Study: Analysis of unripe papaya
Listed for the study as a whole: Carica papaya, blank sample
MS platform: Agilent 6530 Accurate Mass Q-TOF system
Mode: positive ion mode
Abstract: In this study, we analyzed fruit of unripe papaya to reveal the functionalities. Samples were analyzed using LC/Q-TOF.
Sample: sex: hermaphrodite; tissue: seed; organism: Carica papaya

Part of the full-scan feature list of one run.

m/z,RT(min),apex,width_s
199.107,4.16,1.5e3,7
130.085,4.16,1.5e3,14
182.977,4.17,1.3e3,1
130.965,4.18,1.8e3,4
922.010,4.18,1.2e3,15
140.955,4.20,1.2e3,2
180.138,4.21,2.6e3,7
182.976,4.22,1.7e3,3
129.021,4.23,1.3e3,3
270.135,4.23,2.4e3,2
152.037,4.26,1.2e3,3
180.135,4.28,1.5e3,3
81.937,4.28,1.3e3,7
182.977,4.30,1.5e3,2
143.000,4.33,2.7e3,26
303.066,4.33,1.3e3,5
151.948,4.33,1.8e3,22
130.964,4.34,1.6e3,11
128.025,4.35,1.2e3,29
270.131,4.35,2.5e3,15
168.050,4.35,3.2e3,25
303.069,4.37,1.5e3,8
223.987,4.40,1.4e3,18
182.976,4.41,1.7e3,10
158.001,4.41,2.1e3,25
96.961,4.42,1.6e3,69
129.023,4.43,1.3e3,17
128.952,4.43,1.4e3,17
217.152,4.44,2.0e3,9
130.968,4.45,1.3e3,1
143.002,4.45,2.2e3,3
217.156,4.45,1.6e3,2
152.038,4.47,1.3e3,6
228.157,4.49,3.1e3,4
182.979,4.50,1.3e3,2
270.136,4.50,2.0e3,4
112.009,4.50,1.8e3,2
145.047,4.53,1.8e3,8
228.159,4.54,2.9e3,6
96.959,4.54,1.4e3,2
151.947,4.55,1.6e3,2
175.976,4.55,1.2e3,5
182.981,4.57,1.5e3,2
223.988,4.57,1.4e3,12
151.949,4.58,1.8e3,20
185.065,4.58,1.2e3,13
128.025,4.59,1.5e3,20
153.948,4.65,1.4e3,28
168.050,4.67,3.2e3,19
186.959,4.67,1.3e3,6
310.129,4.68,1.7e3,3
129.022,4.71,1.2e3,5
329.143,4.72,1.6e3,8
152.034,4.73,1.3e3,2
182.977,4.75,1.5e3,13
152.037,4.76,1.5e3,16
139.038,4.77,2.6e3,3
223.988,4.78,1.3e3,8
369.066,4.79,3.2e3,3
310.127,4.80,2.7e3,16
222.044,4.80,2.6e3,3
329.139,4.81,2.0e3,9
152.035,4.83,1.4e3,19
182.976,4.84,1.4e3,3
385.046,4.84,1.4e3,3
121.028,4.84,1.6e3,3
153.036,4.84,1.2e3,2
182.547,4.85,1.6e3,11
370.066,4.86,1.7e3,7
158.001,4.87,1.8e3,13
143.002,4.88,2.5e3,13
371.066,4.89,1.6e3,7
182.980,4.90,1.9e3,8
385.041,4.91,1.5e3,7
318.116,4.91,1.4e3,3
175.975,4.91,1.3e3,13
121.031,4.91,1.7e3,12
329.140,4.91,1.4e3,9
182.977,4.97,1.4e3,2
121.029,4.98,1.2e3,3
128.024,4.99,1.4e3,17
329.146,5.01,1.3e3,2
272.188,5.05,1.9e3,2
149.952,5.05,3.3e3,135
168.049,5.06,3.4e3,37
182.978,5.06,1.8e3,8
310.124,5.06,1.6e3,13
128.951,5.07,1.6e3,34
272.183,5.08,2.0e3,15
270.134,5.09,1.2e3,2
229.160,5.11,1.9e3,9
223.986,5.11,1.4e3,6
175.975,5.12,1.4e3,11
153.948,5.12,1.3e3,26
153.031,5.14,1.3e3,4
223.987,5.19,1.4e3,15
152.034,5.20,1.6e3,9
310.127,5.20,1.4e3,3
272.181,5.22,1.3e3,3
959.967,5.25,1.9e3,1
